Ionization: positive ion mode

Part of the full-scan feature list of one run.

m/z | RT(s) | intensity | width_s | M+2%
555.865 | 43 | 7.1e1 | 4 | -
702.796 | 43 | 6.7e1 | 3 | -
269.955 | 43 | 6.5e1 | 3 | -
498.914 | 43 | 6.2e1 | 4 | -
254.945 | 43 | 2.3e2 | 3 | -
213.919 | 43 | 2.0e2 | 4 | -
410.930 | 43 | 1.1e2 | 3 | -
270.950 | 43 | 8.4e1 | 4 | -
613.886 | 43 | 6.7e1 | 4 | -
224.995 | 44 | 1.8e2 | 4 | -
202.974 | 44 | 1.2e2 | 4 | -
322.869 | 46 | 3.8e2 | 2 | -
488.798 | 46 | 2.2e2 | 2 | -
510.791 | 46 | 9.4e1 | 2 | -
274.878 | 47 | 2.8e2 | 4 | -
526.762 | 47 | 2.8e2 | 3 | -
528.756 | 47 | 1.6e2 | 3 | -
444.797 | 47 | 1.1e2 | 3 | -
190.915 | 47 | 9.4e1 | 2 | -
358.839 | 47 | 8.2e1 | 4 | -
276.876 | 47 | 6.7e1 | 2 | -
542.733 | 47 | 7.2e2 | 3 | -
458.774 | 47 | 6.4e2 | 3 | -
544.735 | 47 | 4.2e2 | 3 | -
460.775 | 47 | 3.0e2 | 3 | -
634.658 | 47 | 1.7e2 | 3 | -
718.616 | 47 | 1.7e2 | 2 | -
616.680 | 47 | 1.7e2 | 4 | -
374.815 | 47 | 1.5e2 | 3 | -
800.580 | 47 | 1.4e2 | 2 | -
868.564 | 47 | 1.1e2 | 3 | -
290.849 | 48 | 2.7e3 | 3 | -
206.884 | 48 | 1.6e3 | 3 | -
122.925 | 48 | 1.0e3 | 4 | -
292.851 | 48 | 9.0e2 | 4 | -
208.888 | 48 | 5.3e2 | 3 | -
548.698 | 48 | 2.1e2 | 2 | -
124.926 | 48 | 2.0e2 | 3 | -
291.858 | 48 | 1.4e2 | 3 | -
554.666 | 48 | 9.8e1 | 2 | -
790.564 | 48 | 9.1e1 | 2 | -
212.853 | 48 | 5.2e2 | 3 | -
204.875 | 49 | 2.2e2 | 2 | -
185.036 | 50 | 3.4e2 | 2 | -
105.112 | 50 | 9.8e1 | 3 | -
171.021 | 50 | 7.5e1 | 2 | -
174.898 | 50 | 1.7e2 | 5 | -
258.114 | 50 | 1.4e2 | 4 | -
186.020 | 51 | 2.3e2 | 2 | -
310.835 | 51 | 1.0e2 | 4 | -
130.050 | 51 | 4.0e2 | 4 | -
102.057 | 51 | 1.2e2 | 4 | -
215.023 | 51 | 1.2e2 | 4 | -
147.078 | 52 | 2.3e2 | 4 | -
148.061 | 52 | 4.8e2 | 6 | -
219.030 | 52 | 2.9e2 | 5 | 10
203.056 | 52 | 7.1e1 | 3 | -
455.118 | 53 | 1.0e3 | 2 | -
249.041 | 53 | 7.0e1 | 3 | -
138.054 | 54 | 3.9e2 | 2 | -
293.064 | 54 | 8.8e2 | 2 | -
263.018 | 55 | 5.2e2 | 9 | -
116.071 | 55 | 3.8e2 | 2 | -
193.074 | 55 | 9.6e1 | 2 | -
543.136 | 55 | 8.3e2 | 3 | -
325.116 | 55 | 4.9e2 | 3 | -
343.127 | 55 | 2.9e2 | 2 | -
490.184 | 55 | 2.8e2 | 3 | -
505.184 | 55 | 1.7e2 | 3 | -
261.043 | 55 | 1.3e2 | 3 | -
783.217 | 55 | 1.1e2 | 4 | -
163.063 | 55 | 1.1e2 | 3 | -
523.192 | 55 | 1.1e2 | 2 | -
348.072 | 56 | 9.2e2 | 3 | -
276.124 | 56 | 3.2e2 | 2 | -
127.041 | 56 | 2.4e2 | 3 | -
325.046 | 56 | 1.8e2 | 3 | -
145.053 | 56 | 1.7e2 | 3 | -
123.057 | 56 | 1.2e2 | 2 | -
484.122 | 56 | 1.1e2 | 3 | -
279.050 | 56 | 1.1e2 | 4 | -
134.048 | 56 | 6.6e1 | 5 | -
364.072 | 56 | 6.3e1 | 3 | -
381.070 | 56 | 3.3e3 | 8 | -
382.081 | 56 | 1.0e3 | 5 | -
383.082 | 56 | 8.4e2 | 5 | -
723.200 | 56 | 4.6e2 | 3 | -
365.109 | 56 | 4.4e2 | 6 | -
1065.321 | 56 | 1.9e2 | 3 | -
738.158 | 56 | 1.1e2 | 4 | -
476.168 | 56 | 1.1e2 | 4 | -
265.018 | 56 | 6.9e1 | 5 | -
460.206 | 57 | 3.6e2 | 3 | -
229.159 | 57 | 7.9e1 | 3 | -
118.087 | 58 | 2.3e2 | 3 | -
277.034 | 58 | 1.8e2 | 4 | -
517.012 | 58 | 1.3e2 | 7 | -
277.037 | 58 | 2.0e2 | 8 | -
242.992 | 59 | 4.0e2 | 3 | -
623.072 | 59 | 8.2e1 | 4 | -
